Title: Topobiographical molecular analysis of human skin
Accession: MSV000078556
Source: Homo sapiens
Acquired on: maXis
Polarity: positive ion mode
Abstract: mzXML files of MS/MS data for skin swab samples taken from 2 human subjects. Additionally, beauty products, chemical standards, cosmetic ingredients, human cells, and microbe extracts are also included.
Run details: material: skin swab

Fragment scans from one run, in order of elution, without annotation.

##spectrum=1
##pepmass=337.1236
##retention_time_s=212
mass/charge        Int.
-----------------------
    105.065         317
    107.084         383
    133.049         450
    139.010         333
    141.064         450
    147.116         367
    155.104         350
    184.135         317
    205.127         417
    219.173         317
    229.091         350
    277.146         417
    277.172         317
    281.135         350
    289.172         317
    294.020         367
    295.252         333
    303.165         267
    305.145         317
    335.110         400
    335.183        1000

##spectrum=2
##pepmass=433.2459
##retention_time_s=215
mass/charge        Int.
-----------------------
    107.049         376
    108.052          65
    121.065          78
    123.079          63
    131.050         176
    144.053          75
    157.064          65
    187.110         235
    189.127          98
    203.072          90
    213.128          68
    223.097          87
    243.097          73
    307.170        1000
    308.170         406
    309.181          57
    349.178         151
    350.180         121
    361.180         276
    362.183         132
    379.192         117
    397.225          59

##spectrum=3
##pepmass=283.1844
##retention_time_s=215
mass/charge        Int.
-----------------------
     91.055          62
    103.055          59
    107.049        1000
    108.051         118
    115.058          56
    117.066         116
    119.082          56
    123.045          75
    133.008          59
    140.981          65
    141.090          70
    147.082          67
    152.059          65
    164.085          70
    173.091          56
    189.128         151
    190.130          78
    205.196          56
    221.112          67
    223.097         121
    252.158          59
    281.153          78

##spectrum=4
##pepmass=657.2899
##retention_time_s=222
mass/charge        Int.
-----------------------
    140.048         112
    167.112          82
    181.050        1000
    182.053          92
    207.068          92
    213.131          82
    235.104         102
    241.071         156
    247.091          95
    297.149         129
    299.841          82
    301.100          78
    307.080         133
    321.148         126
    322.154          88
    331.151         126
    337.118          82
    343.101         456
    344.107          99
    512.074          82
    514.542          99
    527.334          88

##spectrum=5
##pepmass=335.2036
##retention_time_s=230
mass/charge        Int.
-----------------------
    105.034         447
    124.109         425
    149.060         809
    150.067         872
    221.093         553
    254.024         404
    263.058         447
    291.126         489
    301.161         489
    308.090         447
    317.207         404
    321.091         425
    333.166        1000

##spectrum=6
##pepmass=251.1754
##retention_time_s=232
mass/charge        Int.
-----------------------
    105.035         766
    123.043         267
    138.109         450
    195.096         317
    212.986         350
    233.156         267
    249.148        1000

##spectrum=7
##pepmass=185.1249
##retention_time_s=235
mass/charge        Int.
-----------------------
    113.960         317
    127.091         233
    128.096         333
    128.948         317
    141.965         350
    149.066         450
    156.134         350
    156.141         333
    157.137         333
    163.114        1000
    163.935         350
    164.115         383
    167.068         367
    181.121         383
    181.957         350
    183.098         317
    183.152         317

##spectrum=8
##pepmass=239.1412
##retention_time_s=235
mass/charge        Int.
-----------------------
     92.055          33
     95.086          30
    101.057          28
    105.033         519
    106.036          46
    110.103          26
    123.112          24
    133.035          28
    163.075        1000
    164.078         133
    165.083          28
    175.153          27
    179.104          39
    181.081          24
    193.124          33
    195.151          36
    219.102          35
    222.215          31

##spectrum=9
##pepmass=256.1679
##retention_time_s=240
mass/charge        Int.
-----------------------
     99.046          28
    105.033         277
    107.049          31
    111.079          27
    117.002          25
    129.050          27
    149.119          25
    157.129          28
    163.075        1000
    163.150          17
    164.079         136
    165.082          31
    165.993          29
    167.109          33
    194.070          29
    237.145          27
    239.128          52
    247.125          27

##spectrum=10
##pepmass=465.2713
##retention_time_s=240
mass/charge        Int.
-----------------------
    109.027          64
    111.081          64
    121.065          64
    123.075          67
    131.047          77
    143.102          83
    165.128          61
    186.992          64
    196.916          64
    197.095          74
    215.051          64
    225.051          74
    227.125        1000
    228.127         109
    249.010          61
    251.122         138
    251.189          61
    261.110         500
    262.113          99
    263.129          64
    429.253          64
    463.211          70

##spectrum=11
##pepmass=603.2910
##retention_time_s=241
mass/charge        Int.
-----------------------
    102.063         117
    117.067          72
    131.093          76
    141.012          69
    147.082          76
    151.041          69
    166.083          82
    261.109         203
    262.117         192
    298.040          76
    311.092          79
    337.104          72
    346.140          76
    352.117          93
    364.221          72
    365.136        1000
    366.139         172
    415.906          72
    472.120          79
    535.653          79
    540.274          72
    589.278          72

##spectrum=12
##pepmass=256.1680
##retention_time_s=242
mass/charge        Int.
-----------------------
    103.080          20
    105.033         231
    106.037          31
    125.097          16
    137.130          17
    143.114          16
    163.076        1000
    164.006          16
    164.077         160
    177.111          17
    181.086          17
    181.132          18
    187.167          19
    201.177          16
    215.025          17
    221.147          16
    222.150          18
    229.084          16
    237.213          16
    238.228          17
    239.135          33
    240.230          22

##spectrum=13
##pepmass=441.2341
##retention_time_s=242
mass/charge        Int.
-----------------------
    107.084         464
    112.990         610
    157.054         488
    158.090         586
    191.071         512
    201.101         464
    227.127         635
    231.120         464
    236.134         464
    245.067         512
    245.133         464
    246.142         464
    253.097         464
    257.012         512
    261.117        1000
    267.124         464
    379.262         488
    402.139         561
    403.244         586
    403.276         512
    417.209         512
    438.289         586

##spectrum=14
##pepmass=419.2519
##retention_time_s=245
mass/charge        Int.
-----------------------
    105.035         143
    117.071          64
    121.063          61
    125.093         108
    181.123          79
    213.112         467
    227.129         697
    228.129         166
    231.122         297
    232.134         131
    245.139         411
    246.140          70
    261.110         146
    262.130          67
    302.145          70
    383.204         481
    384.204          90
    385.226          64
    401.216        1000
    401.301          67
    402.219         321
    417.257          76

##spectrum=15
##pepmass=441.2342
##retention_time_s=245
mass/charge        Int.
-----------------------
    115.076         467
    142.012         467
    147.077         600
    175.156         578
    201.022         511
    211.142         445
    235.123         422
    261.110        1000
    269.096         445
    282.026         467
    291.130         355
    369.136         422
    403.218         622
    406.224         489
    407.134         422
    409.255         422
    426.326         467
    439.234         422

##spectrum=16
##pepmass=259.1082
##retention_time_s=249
mass/charge        Int.
-----------------------
    118.093         923
    143.998        1000
    155.038         731
    207.139         731
    223.127         654
    243.169         808
    245.123         846
    257.248         538

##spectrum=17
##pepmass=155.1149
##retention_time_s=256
mass/charge        Int.
-----------------------
     95.046          72
     95.085         135
     99.047          60
    109.101        1000
    110.104         138
    119.085          63
    137.096         278
    138.102          66

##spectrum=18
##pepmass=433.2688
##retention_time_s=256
mass/charge        Int.
-----------------------
     98.104          41
    101.099          38
    107.037          36
    107.882          39
    125.095         110
    171.101         125
    189.112         106
    190.113          45
    227.128         622
    228.130         128
    245.138        1000
    246.142          87
    247.150          92
    277.142          48
    323.214          46
    350.153          38
    357.171          38
    375.223          39
    397.220         180
    398.224          70
    415.232         557
    416.232         228

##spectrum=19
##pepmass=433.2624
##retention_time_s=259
mass/charge        Int.
-----------------------
    119.082          37
    125.095         134
    127.079          37
    153.098          47
    171.101          89
    189.114         176
    227.126        1000
    228.132         190
    235.108          52
    245.137         526
    246.144         166
    247.137          53
    289.142          35
    314.234          42
    339.125          37
    397.221         400
    397.658          37
    398.223          76
    414.137          37
    415.232         823
    416.237         274
    417.232          77

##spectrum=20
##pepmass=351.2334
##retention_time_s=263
mass/charge        Int.
-----------------------
    111.054         278
    123.081         264
    146.109         333
    183.055         319
    195.094         236
    207.099         305
    209.049         305
    214.151         333
    217.187         264
    221.114         305
    241.090         292
    244.069         319
    253.213         264
    290.042         264
    295.225         264
    303.193         278
    304.111         264
    331.221         264
    332.157         264
    348.099         278
    349.198        1000
    349.231         347

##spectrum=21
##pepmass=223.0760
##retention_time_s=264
mass/charge        Int.
-----------------------
    115.002         183
    117.015         183
    123.916         175
    135.082         242
    137.006         225
    137.962         158
    138.972         175
    151.025         158
    176.984         158
    179.005         183
    181.050         158
    182.923         200
    184.087         158
    189.125         192
    193.099         183
    194.111         192
    202.100         183
    205.096         175
    207.033        1000
    207.099         192
    208.032         317
    209.012         383

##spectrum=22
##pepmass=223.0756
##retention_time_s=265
mass/charge        Int.
-----------------------
    131.002         463
    133.019         585
    133.101         487
    135.079         463
    142.919         463
    151.026         610
    160.990         561
    164.983         439
    165.126         463
    169.032         756
    171.010         463
    177.018         512
    178.970         463
    189.129         487
    191.002         536
    196.975         561
    207.031        1000
    207.121         487
    208.036         487
    209.017         487
    210.991         487
    221.157         414

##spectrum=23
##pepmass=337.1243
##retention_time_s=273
mass/charge        Int.
-----------------------
    133.090         800
    135.084         715
    143.109         629
    149.134         572
    168.087         572
    177.092         543
    206.071         572
    213.968         543
    257.142         572
    272.919         629
    278.144         514
    294.072         600
    294.239         543
    335.181        1000
    335.219         886

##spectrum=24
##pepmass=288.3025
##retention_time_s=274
mass/charge        Int.
-----------------------
    106.086        1000
    109.062         231
    124.032         220
    125.099         242
    164.080         253
    196.069         220
    217.129         242
    219.082         209
    233.191         231
    251.086         275
    251.312         231

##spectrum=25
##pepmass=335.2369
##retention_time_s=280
mass/charge        Int.
-----------------------
    105.030         834
    109.100         834
    123.033         834
    149.062         625
    207.143         875
    215.054         792
    221.147         875
    239.974         834
    242.079         834
    245.123        1000
    263.077         792
    293.162         958
    332.318         834
    333.166         834
    333.201         667

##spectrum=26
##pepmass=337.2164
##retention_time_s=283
mass/charge        Int.
-----------------------
    146.088         281
    176.075         268
    227.060         232
    261.143         256
    271.080         159
    279.049         256
    279.182         244
    297.059         305
    301.177         244
    319.107         256
    335.219        1000

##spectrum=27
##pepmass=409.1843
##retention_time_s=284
mass/charge        Int.
-----------------------
    123.081         813
    147.118         594
    159.074         625
    160.900         594
    167.073         719
    209.112         625
    216.064         782
    232.070         750
    268.129         656
    276.121         719
    329.074         625
    350.046         813
    356.128         688
    364.047         594
    365.167         688
    377.236         531
    390.216         782
    391.144         656
    398.071        1000
    407.198         688
    407.236         469

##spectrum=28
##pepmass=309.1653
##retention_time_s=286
mass/charge        Int.
-----------------------
    119.048         489
    128.060         578
    133.063         611
    137.060         733
    141.069         367
    147.045         544
    149.056         433
    157.102         367
    161.059         744
    162.069        1000
    178.079         400
    179.083         633
    207.077         589
    215.107         344
    220.090         411
    229.087         589
    235.074         656
    236.077         522
    249.123         522
    255.101         589
    267.102         855
    277.124         811

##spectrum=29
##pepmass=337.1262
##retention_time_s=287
mass/charge        Int.
-----------------------
    151.078         722
    176.068         611
    183.101         583
    190.108         777
    211.018         639
    230.054         583
    237.149         667
    241.202         611
    251.880         528
    259.164         639
    266.095         528
    269.031         583
    281.186         667
    293.213         528
    317.210         528
    321.206         528
    327.195         667
    335.125         444
    335.182         861
    335.214        1000

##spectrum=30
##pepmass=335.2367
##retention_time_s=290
mass/charge        Int.
-----------------------
     99.052         659
    123.117         488
    134.090         537
    149.060         952
    150.062         341
    151.092         537
    170.005         463
    187.134         561
    201.118         512
    202.117         512
    254.163         488
    257.988         561
    279.233         463
    282.150         586
    284.066         537
    295.194         537
    333.163         781
    333.214        1000

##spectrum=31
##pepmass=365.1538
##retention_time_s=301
mass/charge        Int.
-----------------------
    141.111         576
    171.122         697
    224.009         576
    225.165         666
    253.153         576
    323.186         788
    345.253         666
    347.213         606
    363.177        1000
    363.213         485

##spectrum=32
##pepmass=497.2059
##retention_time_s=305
mass/charge        Int.
-----------------------
     90.893         960
    109.104         920
    112.969         840
    133.104         920
    142.121         760
    158.966         800
    193.110         760
    233.080         720
    264.928         760
    267.096         760
    276.167         760
    287.097         960
    298.170         960
    304.069         800
    305.211        1000
    325.248         920
    332.814         760
    461.347         840
    464.144         760
    465.259         960
    482.300         800
    495.322         800

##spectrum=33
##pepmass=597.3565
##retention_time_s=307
mass/charge        Int.
-----------------------
     97.101         187
     98.109         195
     99.041         179
    107.088         211
    164.111         220
    183.031         163
    189.087         163
    193.071         179
    205.130         171
    231.187         236
    367.267         171
    372.267         211
    448.192         203
    455.253         195
    519.329         163
    519.732         171
    537.403         163
    543.340         179
    559.325         228
    578.301         195
    594.324         187
    595.345        1000

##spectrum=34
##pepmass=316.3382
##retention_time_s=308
mass/charge        Int.
-----------------------
    105.031         167
    106.040         167
    106.085         266
    125.097         192
    125.123         183
    134.067         192
    149.060        1000
    150.060         158
    159.066         183
    199.149         217
    209.153         167
    223.170         167
    245.230         167
    277.179         133
    279.222         192
    295.943         217
    303.674         242

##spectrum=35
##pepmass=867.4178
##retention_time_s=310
mass/charge        Int.
-----------------------
    107.082          25
    109.062          24
    114.104          21
    137.129          27
    251.041          24
    280.689          25
    294.198          25
    315.148          21
    339.246          24
    385.119          22
    412.236          21
    415.206          21
    437.192          42
    438.195          43
    450.261          27
    453.168        1000
    454.170         262
    455.168         156
    456.181          46
    456.254          24
    457.306          38
    483.261          21

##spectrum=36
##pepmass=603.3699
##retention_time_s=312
mass/charge        Int.
-----------------------
     97.100         167
    107.085         121
    125.095         123
    126.095          67
    153.093         111
    171.100          90
    227.127         634
    228.130          77
    243.104          61
    245.140          59
    365.133          69
    397.221         391
    398.223          80
    415.232        1000
    416.234         266
    549.310         123
    567.316         368
    568.317         257
    569.326          80
    585.324         504
    586.335          67
    601.339          57

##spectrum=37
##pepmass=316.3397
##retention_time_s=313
mass/charge        Int.
-----------------------
    105.033         238
    125.101         219
    149.060        1000
    155.104         190
    165.164         181
    177.993         210
    229.114         181
    254.290         200
    267.078         229
    273.096         238
    278.214         200
    281.262         238
    283.188         171
    296.295         210

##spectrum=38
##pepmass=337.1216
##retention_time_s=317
mass/charge        Int.
-----------------------
    230.941         273
    239.974         261
    292.192         250
    296.059         295
    303.113         216
    308.893         250
    319.134         216
    319.230         170
    319.675         216
    320.244         227
    335.183         159
    335.219        1000

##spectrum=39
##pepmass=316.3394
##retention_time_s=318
mass/charge        Int.
-----------------------
    105.033         169
    106.088         369
    109.062         154
    143.081         184
    149.060        1000
    150.062         292
    153.054         154
    155.105         192
    196.933         177
    227.060         146
    238.897         146
    248.039         154
    251.035         146
    263.199         146
    277.172         146
    278.220         146
    279.228         215
    285.993         215
    301.143         138
    303.103         177

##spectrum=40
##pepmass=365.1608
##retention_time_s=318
mass/charge        Int.
-----------------------
    107.966         800
    125.092         800
    217.082         840
    218.141        1000
    275.201         560
    326.378         800
    329.262         840
    340.066         760

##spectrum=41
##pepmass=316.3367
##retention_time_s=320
mass/charge        Int.
-----------------------
    105.035         317
    106.087         195
    107.086         171
    146.993         163
    149.060        1000
    151.060         171
    153.126         268
    155.104         179
    171.065         187
    176.152         171
    178.088         163
    191.104         171
    221.229         171
    231.086         179
    233.228         195
    235.199         171
    244.961         179
    255.144         179
    257.116         195
    280.262         195
    291.904         195
    314.206         187

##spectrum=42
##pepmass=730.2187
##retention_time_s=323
mass/charge        Int.
-----------------------
    105.036         163
    106.033          87
    149.059         453
    160.993          83
    180.001          80
    197.011         116
    209.047          91
    212.139          91
    289.088          91
    296.189          83
    331.053          83
    357.122          80
    371.080          80
    413.270         127
    414.282          87
    416.066        1000
    417.070         141
    418.071          94
    434.075         707
    435.075         225
    491.847         101
    549.168          83

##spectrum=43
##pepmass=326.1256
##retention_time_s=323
mass/charge        Int.
-----------------------
    105.033         593
    106.039         221
    149.059         640
    149.100         326
    150.063         279
    191.043         221
    225.064         221
    226.066         279
    236.207         314
    245.160         314
    259.167         244
    267.266        1000
    268.268         209
    285.280         802
    286.276         198
    299.101         233
    303.292         558
    307.256         244
    324.219         256

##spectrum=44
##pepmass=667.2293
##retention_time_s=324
mass/charge        Int.
-----------------------
    131.086          46
    149.060          69
    215.171          50
    239.940          46
    252.079          46
    268.115          50
    272.148          69
    279.062          44
    334.092          54
    353.079        1000
    353.205          56
    354.084         119
    355.077         104
    356.086          44
    369.194          44
    386.033          52
    391.234          46
    445.032          56
    476.298          50
    484.157          48
    509.773          48
    550.199          44

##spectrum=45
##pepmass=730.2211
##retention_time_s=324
mass/charge        Int.
-----------------------
    105.034         198
    149.059         362
    150.061         103
    179.001         115
    197.014         276
    215.023         107
    232.054         103
    299.208         103
    309.037         156
    310.237         111
    415.049          99
    415.245          99
    416.066         667
    416.230         123
    417.068         292
    419.156          99
    434.076        1000
    435.080         366
    436.087         173
    543.726         115
    582.223         103
    727.340         111

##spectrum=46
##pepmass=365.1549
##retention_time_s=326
mass/charge        Int.
-----------------------
    117.090         538
    125.061         487
    173.102         615
    179.146         590
    226.060         487
    231.125         564
    235.089         487
    243.103         513
    290.262         513
    291.186         461
    304.155         513
    313.182         590
    317.202         487
    325.072         590
    363.162        1000

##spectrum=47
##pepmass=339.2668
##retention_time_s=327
mass/charge        Int.
-----------------------
    130.007          26
    138.086          28
    158.996          26
    170.068          30
    180.087          42
    193.091          34
    212.086          33
    238.041          26
    265.139          29
    295.358          30
    296.306          26
    325.194          25
    326.957          26
    337.064          25
    337.105        1000
    337.161          29
    337.232          42

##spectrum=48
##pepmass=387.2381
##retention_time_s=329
mass/charge        Int.
-----------------------
    107.048          94
    107.084          57
    117.073          48
    128.056          55
    135.081         159
    145.066          94
    147.082          76
    150.063          51
    150.099          46
    155.062          46
    157.059          51
    173.095          69
    174.097          92
    175.110          71
    191.107        1000
    192.111         230
    193.113          55
    237.148         246
    238.152          62
    239.128          48
    255.941          48
    289.155          48

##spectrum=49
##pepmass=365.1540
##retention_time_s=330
mass/charge        Int.
-----------------------
    171.176         429
    209.165         388
    235.151         388
    257.120         388
    267.159        1000
    289.226         388
    295.201         388
    307.191         388
    323.143         408
    328.256         449
    363.061         429
    363.214         429

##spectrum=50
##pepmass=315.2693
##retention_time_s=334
mass/charge        Int.
-----------------------
    105.033         290
    125.097          99
    128.953          91
    139.147          83
    148.024          83
    149.059        1000
    150.062         298
    151.155         111
    153.124         163
    155.105         131
    155.142          91
    171.095         131
    172.101          79
    181.158          83
    245.227          83
    255.175          87
    263.237         155
    279.233         206
    280.236         127
    281.237          95
    295.234          91
    300.259          83

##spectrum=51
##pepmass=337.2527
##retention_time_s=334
mass/charge        Int.
-----------------------
    139.111         595
    141.960         676
    195.102         514
    261.069         540
    335.219        1000

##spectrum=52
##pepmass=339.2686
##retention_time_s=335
mass/charge        Int.
-----------------------
    123.118          64
    137.137          68
    165.044          79
    173.055          75
    184.009          68
    193.127          79
    194.031          82
    268.132          82
    279.187          50
    294.225          68
    317.174          68
    330.815          79
    337.105        1000
    337.228         121

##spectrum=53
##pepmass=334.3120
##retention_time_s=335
mass/charge        Int.
-----------------------
     95.084         115
    105.034         312
    106.038         213
    107.074         109
    112.121         126
    133.959         120
    146.119         104
    149.058        1000
    150.063         120
    155.142         148
    165.128         104
    263.240         180
    281.243         355
    292.098         153
    293.217         131
    299.260         202
    327.238         126

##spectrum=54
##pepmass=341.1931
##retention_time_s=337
mass/charge        Int.
-----------------------
    105.033         112
    105.067         110
    107.049         185
    115.052          65
    117.070         149
    119.087          98
    133.065         163
    135.079         149
    145.062         160
    158.070          93
    160.088          67
    163.076         132
    173.095         301
    191.107        1000
    192.113         205
    211.205          67
    213.090          67
    225.150          65
    307.126          67
    325.143         244
    326.154         177
    339.106          87

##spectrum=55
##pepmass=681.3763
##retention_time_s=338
mass/charge        Int.
-----------------------
    107.050         288
    117.069         312
    129.069         448
    133.064         768
    135.042         224
    135.078         768
    145.068         216
    173.098         792
    174.096         280
    175.107         248
    189.094         384
    191.108        1000
    211.058         224
    247.130         352
    267.140         360
    295.163         248
    321.149         312
    337.100         408
    339.107         240
    343.183         240
    366.139         320
    549.275         288

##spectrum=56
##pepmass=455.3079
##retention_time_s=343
mass/charge        Int.
-----------------------
    103.114         146
    116.086         162
    153.024         146
    175.074         146
    225.168         154
    234.974         177
    266.112        1000
    267.113         108
    289.166         154
    295.010         146
    369.300         185
    388.151         162
    408.129         169
    414.870         146
    417.261         162
    419.290         239
    440.276         162
    440.723         192

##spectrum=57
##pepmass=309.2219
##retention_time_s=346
mass/charge        Int.
-----------------------
    107.082          95
    114.096          87
    117.069          83
    120.054          79
    123.037         112
    125.101          75
    129.070          95
    142.112          91
    193.122        1000
    194.126         137
    229.195          87
    231.138          83
    241.072          91
    243.036          91
    267.159          79
    289.129         108
    291.198         216
    291.242          91
    293.212         116
    307.146          83
    307.183         112
    307.236          87

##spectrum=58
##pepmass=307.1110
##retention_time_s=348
mass/charge        Int.
-----------------------
     95.043          81
    105.034         174
    109.031         182
    109.104          89
    111.083         134
    113.093          77
    125.099          81
    129.052          93
    135.079          97
    143.135         109
    152.111         105
    153.091         178
    163.076         652
    175.148          85
    179.104         158
    180.113          77
    245.190         117
    255.156          93
    263.203         429
    265.181          81
    291.193        1000
    305.184          85

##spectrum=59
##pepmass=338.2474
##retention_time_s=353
mass/charge        Int.
-----------------------
    105.037         826
    110.101         913
    138.091         783
    152.065         783
    152.916         870
    153.076         957
    156.997         913
    206.117         783
    206.162         870
    235.121         957
    243.126         913
    280.216        1000
    295.150         826
    298.864         826
    320.187         870
    332.010         826

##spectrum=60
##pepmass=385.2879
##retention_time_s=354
mass/charge        Int.
-----------------------
    116.079         400
    141.090         637
    182.115        1000
    183.120         436
    222.868         509
    225.045         436
    302.045         364
    313.661         382
    334.848         382
    341.243         346
    342.859         364
    359.924         382
    365.268         309
